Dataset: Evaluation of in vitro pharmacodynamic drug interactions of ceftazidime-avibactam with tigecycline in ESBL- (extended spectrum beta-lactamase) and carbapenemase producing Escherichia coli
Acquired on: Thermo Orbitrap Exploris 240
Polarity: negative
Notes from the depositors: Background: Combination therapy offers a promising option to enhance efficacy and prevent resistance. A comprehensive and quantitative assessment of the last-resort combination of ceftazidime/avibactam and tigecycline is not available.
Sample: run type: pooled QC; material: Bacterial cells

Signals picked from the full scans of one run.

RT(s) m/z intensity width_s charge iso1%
376 105.051 1.1e5 12 - -
377 153.061 1.5e5 14 - -
377 179.038 1.1e5 12 - -
378 61.018 2.0e6 4 - -
378 281.099 1.3e6 6 1 9
378 212.016 1.1e5 14 - -
378 353.968 4.8e5 6 1 14
378 351.971 4.2e5 6 1 10
378 357.963 1.3e5 6 - -
379 141.017 1.2e6 4 - -
379 73.030 4.4e5 6 - -
379 172.832 4.2e5 16 - -
379 201.026 1.4e5 82 - -
380 176.826 4.1e5 4 - -
380 61.018 2.0e6 2 - -
382 61.018 1.9e6 4 - -
382 212.835 3.0e5 71 - -
383 156.991 5.4e5 32 - -
383 216.830 1.1e5 68 - -
383 214.833 2.9e5 73 - -
383 203.845 1.7e5 20 - -
385 224.871 2.2e5 17 - -
385 222.874 2.7e5 16 - -
386 200.850 2.0e5 22 1 18
386 179.038 1.2e5 5 - -
386 61.018 2.0e6 4 - -
386 137.105 4.9e5 4 - -
386 73.030 4.6e5 7 - -
388 199.850 1.4e6 21 - -
388 136.863 1.0e6 3 - -
388 201.848 9.0e5 22 - -
389 225.796 2.2e6 58 - -
389 245.845 4.6e5 32 - -
389 175.829 1.5e5 41 - -
390 89.025 1.2e6 26 1 4
390 247.843 4.5e5 32 - -
390 61.018 2.1e6 4 - -
391 141.017 1.3e6 10 - -
391 73.030 5.5e5 6 - -
391 328.046 1.2e5 4 - -
392 249.841 1.8e5 29 - -
392 173.831 4.4e5 16 1 2
393 180.924 5.2e5 52 - -
394 61.018 1.9e6 4 - -
394 182.922 2.2e5 51 - -
394 243.900 1.5e5 14 - -
395 136.863 1.1e6 6 - -
395 73.030 5.7e5 3 - -
395 61.018 2.0e6 2 - -
395 173.831 4.7e5 2 - -
396 234.762 3.3e5 20 - -
396 230.766 3.3e5 22 - -
396 236.759 1.3e5 21 - -
397 227.794 4.8e5 59 - -
397 232.764 4.8e5 21 - -
397 312.731 1.8e5 26 - -
397 314.729 1.4e5 27 - -
398 61.018 2.0e6 4 - -
398 106.041 4.9e5 2 - -
400 154.058 5.4e5 4 - -
401 171.834 4.4e5 7 - -
401 179.038 1.1e5 16 - -
403 173.831 3.7e5 2 - -
403 121.089 1.6e6 7 - -
404 61.018 2.0e6 5 - -
404 154.058 5.2e5 16 - -
405 288.193 3.2e5 6 1 15
405 125.900 2.4e5 7 - -
405 264.149 1.7e5 7 1 10
406 173.831 3.6e5 4 - -
406 138.860 2.4e5 46 - -
406 291.168 1.2e5 6 - -
406 116.072 1.3e6 4 - -
407 61.018 1.8e6 4 - -
407 136.863 1.2e6 12 - -
408 179.038 1.1e5 6 - -
409 136.863 1.1e6 5 - -
410 73.030 7.0e5 18 - -
410 121.030 5.0e5 4 1 9
410 65.015 3.6e5 61 - -
410 213.125 3.4e5 6 - -
410 91.030 1.1e5 20 - -
411 106.041 6.1e5 4 - -
411 109.041 1.1e5 9 - -
413 219.066 1.6e5 14 - -
413 179.038 1.1e5 6 - -
413 146.966 8.3e5 26 - -
413 256.952 1.3e5 14 - -
413 356.172 1.1e5 17 - -
413 254.956 1.1e5 14 - -
414 136.892 2.8e5 15 - -
414 203.092 2.2e5 14 - -
415 73.030 6.7e5 4 - -
415 120.085 4.4e5 11 - -
416 61.018 1.9e6 3 - -
416 134.895 9.2e5 13 - -
416 203.940 3.4e5 3 - -
416 205.938 1.2e5 3 - -
416 194.974 1.1e5 6 - -
416 194.906 2.0e5 12 - -
